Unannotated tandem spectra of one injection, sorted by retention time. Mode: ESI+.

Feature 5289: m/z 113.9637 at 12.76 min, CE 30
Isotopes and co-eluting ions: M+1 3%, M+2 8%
61.5045 671
68.4725 744
70.3198 999
83.2073 820
84.4378 713

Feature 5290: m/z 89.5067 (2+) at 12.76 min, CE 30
55.9351 48
72.9377 255
75.4966 42
77.9992 56
87.0043 809
87.5055 34
96.0094 130
98.5122 195
108.9585 113
110.0202 33
113.9639 999
115.9642 61
131.9744 575
154.9905 142

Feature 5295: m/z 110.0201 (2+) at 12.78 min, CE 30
54.5899 234
82.7930 293
97.4212 838
97.4281 999

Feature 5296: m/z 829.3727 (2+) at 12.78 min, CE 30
117.0912 153
131.0704 88
133.0862 785
149.0237 627
162.0322 92
163.0395 204
177.1125 288
184.0446 330
184.5467 104
193.0499 999
194.0527 107
206.0581 563
206.5594 135
207.0654 154
219.0665 90
221.1394 94
237.0764 431
281.1031 200
302.0790 335
302.5795 113
325.1299 99
385.0931 262
386.0967 92
398.1010 679
398.6026 271
429.1174 160
577.1369 124
591.1506 142

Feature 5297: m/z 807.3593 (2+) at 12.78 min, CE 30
117.0912 151
121.0648 83
131.0705 70
133.0861 748
149.0238 667
162.0312 87
163.0391 68
177.1126 267
184.0445 375
193.0499 999
194.0536 77
206.0581 563
206.5595 113
219.0654 85
221.1389 101
237.0764 371
281.1026 195
302.0793 365
302.5810 121
325.1286 133
385.0925 330
398.1004 865
398.6026 382
399.1031 92
429.1192 128
577.1348 137
621.1627 79
701.7852 86

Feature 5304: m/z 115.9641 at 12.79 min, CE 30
51.9345 752
59.0913 781
60.1074 746
65.4442 869
69.7799 818
70.6846 999

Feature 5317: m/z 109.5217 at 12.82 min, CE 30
52.6799 771
52.9964 716
68.1998 688
70.6347 961
82.2924 999
88.5155 762

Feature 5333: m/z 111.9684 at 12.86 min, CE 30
68.0323 999
88.2261 132
91.8637 156
93.4516 151
97.4227 323
103.5141 132

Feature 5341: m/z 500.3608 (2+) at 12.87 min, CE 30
70.6319 38
87.0443 200
89.0600 288
99.0808 48
101.0599 116
115.0756 71
117.0912 999
118.0946 62
128.0180 32
131.0703 30
133.0862 255
149.0236 44
175.1332 353
177.1129 79
193.0497 74
206.0575 33
233.1758 112
327.2015 67
429.1180 42
576.3967 39
634.4362 102
692.4776 173
693.4816 57
750.5236 201
751.5268 75
771.8312 35
808.5624 116
809.5659 36

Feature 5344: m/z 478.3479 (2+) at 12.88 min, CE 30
67.9053 168
87.0442 138
89.0599 194
97.4243 79
99.0807 53
101.0598 89
115.0757 86
117.0912 999
118.0949 42
133.0862 130
165.0914 50
175.1331 325
177.1126 50
193.0857 139
233.1758 133
283.1752 68
291.2181 45
461.3246 56
469.8361 38
573.3857 35
590.4140 78
631.4290 40
648.4508 179
649.4577 39
706.4974 186
707.4965 71
764.5347 153
765.5408 54

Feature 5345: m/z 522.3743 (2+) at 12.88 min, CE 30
87.0444 296
89.0599 401
97.4266 62
99.0806 57
101.0600 195
101.0967 52
110.0362 54
115.0755 109
117.0912 999
118.0951 70
133.0861 241
149.0239 47
175.1330 286
177.1129 120
184.0454 55
184.0738 87
193.0510 79
206.0581 112
233.1761 111
371.2293 52
620.4211 50
678.4623 129
679.4681 50
736.5109 175
737.5040 60
794.5458 209
795.5490 83
852.5868 143

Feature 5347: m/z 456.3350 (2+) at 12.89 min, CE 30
87.0444 155
89.0600 212
99.0808 66
101.0599 606
101.0964 36
102.0633 203
103.0646 69
115.0757 76
117.0913 999
118.0947 49
133.0861 139
151.0763 39
165.0914 33
175.1331 351
233.1752 126
239.1494 79
291.2173 47
439.3138 51
546.3813 34
604.4252 131
605.4312 34
645.4423 38
662.4693 146
663.4731 58
720.5121 126
721.5144 83
771.7862 32
778.5573 32

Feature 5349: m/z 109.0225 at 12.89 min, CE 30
57.7753 947
63.8035 949
66.2500 896
89.3474 999
97.2898 999

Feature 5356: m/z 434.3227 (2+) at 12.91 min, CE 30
87.0446 160
89.0600 288
95.0856 56
98.9843 61
99.0807 74
100.0760 42
101.0594 43
107.0857 44
115.0758 80
117.0913 999
118.0947 74
119.0858 227
120.0894 163
133.0861 68
135.0807 85
175.1332 394
177.1124 88
195.1236 53
233.1758 164
291.2154 65
416.3250 64
417.2145 67
417.8022 64
560.4055 68
600.2771 43
618.4443 140
676.4847 138
772.4662 64

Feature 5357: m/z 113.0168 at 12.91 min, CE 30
58.3691 564
67.9434 643
69.3814 597
70.0158 999
70.6095 698
95.1061 612

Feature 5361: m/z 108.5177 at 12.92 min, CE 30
55.5702 847
102.3404 999
106.1015 960

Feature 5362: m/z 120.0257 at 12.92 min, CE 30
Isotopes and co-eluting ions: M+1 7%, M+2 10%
72.9019 999
90.7786 918

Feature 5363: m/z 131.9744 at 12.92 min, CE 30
88.0044 801
89.0023 399
97.0101 999
98.0076 170
111.0202 143

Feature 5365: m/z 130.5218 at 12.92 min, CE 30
70.6326 745
79.9367 699
96.5148 902
99.5126 999
108.4648 666

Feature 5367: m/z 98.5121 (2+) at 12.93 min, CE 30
55.9352 130
56.9429 631
57.9355 918
70.0421 107
72.9377 999
79.0547 109
81.0704 300
87.0042 507
88.0046 191
90.9479 382
96.0096 136
97.0097 117
98.5119 85
101.8434 62
113.9638 483
116.9718 162
131.9747 302
154.9911 84
167.3760 62

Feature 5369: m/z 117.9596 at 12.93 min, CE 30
52.5779 239
59.2786 187
69.3188 167
97.4241 999
97.4298 208

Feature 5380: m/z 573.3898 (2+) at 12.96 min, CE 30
87.0444 74
89.0600 250
101.0599 999
102.0636 40
110.0366 54
115.0759 43
117.0912 169
133.0862 189
149.0241 34
175.1335 50
177.1130 66
193.0495 54
206.0581 58
237.0766 34
256.2652 69
573.3981 72
738.4837 36
796.5241 52
854.5678 48

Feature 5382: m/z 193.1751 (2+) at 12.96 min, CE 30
57.0706 284
59.0498 36
71.0861 135
84.0811 968
85.0845 43
85.1016 39
86.0966 83
100.0942 35
135.0444 67
138.0429 34
149.0238 74
154.1229 39
168.1389 33
170.1725 999
170.6742 223
179.1778 47
190.6861 64
241.2275 33

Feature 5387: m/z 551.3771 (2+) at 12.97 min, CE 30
87.0446 50
89.0600 145
97.4232 36
101.0599 789
117.0914 108
124.0762 55
126.0916 31
133.0862 108
136.1124 455
149.0603 100
175.1340 32
177.1129 33
180.1023 999
181.1057 54
193.0503 50
206.0585 32
259.1813 668
260.1840 46
305.1873 149
426.2772 48
429.1212 40
551.3691 60
752.5001 31
810.5435 33

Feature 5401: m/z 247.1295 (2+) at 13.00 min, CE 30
55.0550 289
67.0549 206
69.0706 198
79.0548 214
81.0702 999
83.0859 687
93.0698 335
95.0856 660
105.0700 557
107.0857 480
109.1013 349
119.0856 348
121.1013 317
133.1015 300
135.1169 385
147.1169 421
149.1329 362
161.1328 484
187.1482 374
194.5827 279
207.5904 284
211.1489 228
215.1094 244
226.6167 251
235.6217 743
247.1311 366
269.0844 204
281.0821 301

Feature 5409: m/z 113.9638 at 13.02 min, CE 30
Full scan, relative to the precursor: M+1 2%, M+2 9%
59.0489 485
69.6542 999
97.4265 777
111.2529 477

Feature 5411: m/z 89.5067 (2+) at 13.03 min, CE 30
55.9351 61
72.9377 253
74.9981 33
75.4965 38
77.9992 56
87.0042 806
87.5057 41
88.0043 35
96.0094 145
98.5122 233
108.9584 133
113.9638 999
115.9642 63
131.9744 634
154.9905 166

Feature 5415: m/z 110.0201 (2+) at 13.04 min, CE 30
56.1339 642
56.2200 682
70.0018 999
70.0050 775
75.7826 631
135.5354 604
186.6013 581
187.8476 665
210.8411 562

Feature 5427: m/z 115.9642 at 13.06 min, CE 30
52.5540 858
54.7718 879
58.6866 999
61.4476 851
64.7342 854
65.5733 894
70.0900 984
92.0795 970
108.2591 972

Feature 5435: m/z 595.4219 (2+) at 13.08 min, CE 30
87.0443 297
89.0600 429
99.0809 67
101.0600 216
110.0365 107
115.0756 145
117.0912 999
118.0948 51
131.0706 70
133.0862 307
149.0239 64
175.1331 341
177.1120 96
180.1026 48
193.0508 140
206.0579 78
221.1398 47
233.1755 146
237.0760 159
515.2673 62
708.4749 50
766.5173 100
824.5624 135
825.5594 51
882.6031 215
883.6024 52
940.6434 156
998.6760 64

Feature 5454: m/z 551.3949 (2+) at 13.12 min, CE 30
87.0443 263
89.0599 324
97.4281 41
99.0806 62
101.0597 169
115.0753 118
117.0911 999
118.0945 39
131.0706 47
133.0863 203
149.0238 36
175.1332 390
177.1118 89
193.0493 96
206.0570 33
233.1754 119
237.0767 79
281.1024 35
371.2289 50
678.4635 79
736.5060 160
737.5120 41
794.5504 219
795.5499 64
852.5901 181
853.5964 58
910.6302 96
911.6352 46

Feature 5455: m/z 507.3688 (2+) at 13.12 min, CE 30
73.0290 33
81.0706 38
87.0444 221
89.0600 230
99.0806 85
101.0597 95
101.0965 41
104.1072 240
105.1109 50
115.0757 93
117.0913 999
118.0948 60
132.1021 46
133.0862 131
165.0917 33
175.1334 404
177.1125 61
233.1755 138
238.1238 67
283.1761 64
341.2183 39
648.4536 66
706.4961 149
707.4995 67
764.5372 192
765.5374 71
822.5775 116
823.5825 46

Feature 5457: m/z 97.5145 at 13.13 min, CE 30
55.0550 71
55.9352 397
56.9430 582
57.9357 97
67.9398 56
72.9377 999
77.9991 55
79.0547 76
87.0041 325
90.9478 340

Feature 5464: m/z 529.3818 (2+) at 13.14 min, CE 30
87.0443 296
89.0600 332
97.4206 44
97.4264 88
99.0807 71
101.0597 174
115.0755 92
117.0912 999
118.0946 48
119.0860 50
131.0705 47
133.0859 240
175.1331 345
177.1125 91
193.0498 80
233.1750 151
237.0762 76
256.2639 566
291.2172 47
327.2016 87
634.4370 46
692.4787 111
693.4778 41
750.5184 226
751.5203 69
808.5656 196
809.5646 71
866.6021 109

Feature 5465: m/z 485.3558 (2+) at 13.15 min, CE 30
67.9220 122
87.0443 203
89.0599 163
97.4280 37
99.0808 45
101.0599 44
101.0965 43
115.0756 114
117.0912 999
118.0946 52
133.0862 149
175.1332 299
176.1367 37
233.1753 132
239.1494 66
291.2177 46
297.1922 33
313.2741 68
355.2348 35
445.2053 58
604.4288 57
645.4440 31
662.4672 133
663.4720 42
720.5114 167
721.5134 57
778.5507 100
779.5555 39

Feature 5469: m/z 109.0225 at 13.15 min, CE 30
76.0540 704
84.6671 691
95.9439 711
96.9157 739
97.4262 999
98.1963 746

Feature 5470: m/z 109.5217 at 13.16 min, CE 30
50.9704 559
70.0684 999
76.8240 548

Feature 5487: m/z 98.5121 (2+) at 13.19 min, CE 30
50.8542 54
55.9352 169
56.9430 546
57.9356 814
62.0775 50
70.0140 127
72.9378 999
74.0294 57
79.0549 128
81.0703 451
87.0043 311
90.9479 243
97.0099 104
108.9587 72
113.9638 404
116.4370 60
116.9720 230
131.9745 275
154.9908 58

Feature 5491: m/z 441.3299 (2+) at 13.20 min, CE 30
81.0704 95
87.0444 140
89.0600 165
98.7424 55
99.0807 96
101.0959 52
103.0759 49
109.0765 96
115.0754 100
117.0912 999
118.0943 76
133.0860 137
151.0969 49
165.0912 125
175.1333 437
179.0706 51
191.1065 55
203.1074 49
209.1389 107
233.1754 204
287.8898 51
291.2167 77
510.1311 52
632.4608 149
690.5012 108
691.5089 65
748.5366 57
771.7458 79

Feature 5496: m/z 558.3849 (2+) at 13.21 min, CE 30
87.0444 51
89.0600 156
101.0599 999
102.0629 41
110.0365 38
117.0912 140
133.0862 82
175.1336 46
177.1122 39
193.0498 32
766.5153 53
824.5605 58

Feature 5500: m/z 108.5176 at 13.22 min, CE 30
65.2026 999
91.9540 892

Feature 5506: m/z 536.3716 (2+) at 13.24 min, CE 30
87.0444 45
89.0599 147
101.0599 999
102.0632 42
117.0912 160
133.0862 91
175.1329 41
177.1121 39
299.0620 75
473.2709 52
491.2847 49
722.4908 37
780.5327 52
838.5759 44

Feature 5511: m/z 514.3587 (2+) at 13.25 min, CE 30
87.0441 35
89.0599 92
101.0599 999
102.0630 40
117.0911 129
133.0858 64
175.1330 44
678.4619 50
736.5112 62
794.5460 39

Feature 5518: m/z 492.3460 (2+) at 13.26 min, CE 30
89.0600 86
101.0599 999
102.0633 47
117.0912 120
133.0863 54
175.1329 46
634.4412 39
692.4800 59
750.5184 44

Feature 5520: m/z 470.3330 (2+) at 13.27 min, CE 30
68.0709 31
89.0600 66
101.0599 999
102.0629 43
117.0913 119
133.0862 42
175.1336 40
648.4529 49
706.4992 45

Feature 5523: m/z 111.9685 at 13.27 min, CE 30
56.3101 212
68.2287 368
68.2326 999
97.0091 195
97.4253 724
102.9541 220

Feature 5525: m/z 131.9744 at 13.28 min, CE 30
86.0971 149
88.0045 999
89.0025 303
97.0097 897
98.0076 446
111.0206 307
115.9649 258

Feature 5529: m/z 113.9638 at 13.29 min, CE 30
54.6671 410
69.6551 999
77.9288 340

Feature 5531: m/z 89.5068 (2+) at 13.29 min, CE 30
55.9351 44
72.9377 271
75.4965 40
77.9991 50
86.5056 31
87.0042 774
87.5059 34
88.0044 43
96.0094 145
97.0096 34
98.5121 197
108.9585 126
113.9638 999
115.9642 79
131.9744 595
133.9747 31
154.9905 150

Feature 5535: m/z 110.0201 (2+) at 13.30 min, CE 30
64.1726 665
67.1766 642
69.9807 654
70.0044 999
94.8879 854
97.4262 918
190.1375 636

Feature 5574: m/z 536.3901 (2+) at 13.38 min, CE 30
87.0443 245
89.0600 230
97.4223 33
99.0805 58
101.0598 96
101.0964 40
115.0755 106
117.0912 999
118.0947 46
133.0860 128
165.0915 61
167.0558 34
175.1333 319
176.1372 35
177.1126 67
193.0500 37
233.1751 136
257.2676 55
283.1763 72
291.2172 49
299.0630 76
648.4510 50
706.4990 98
764.5377 189
765.5421 62
822.5787 146
823.5762 61
880.6227 86

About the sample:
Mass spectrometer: Thermo Scientific Q Exactive Plus
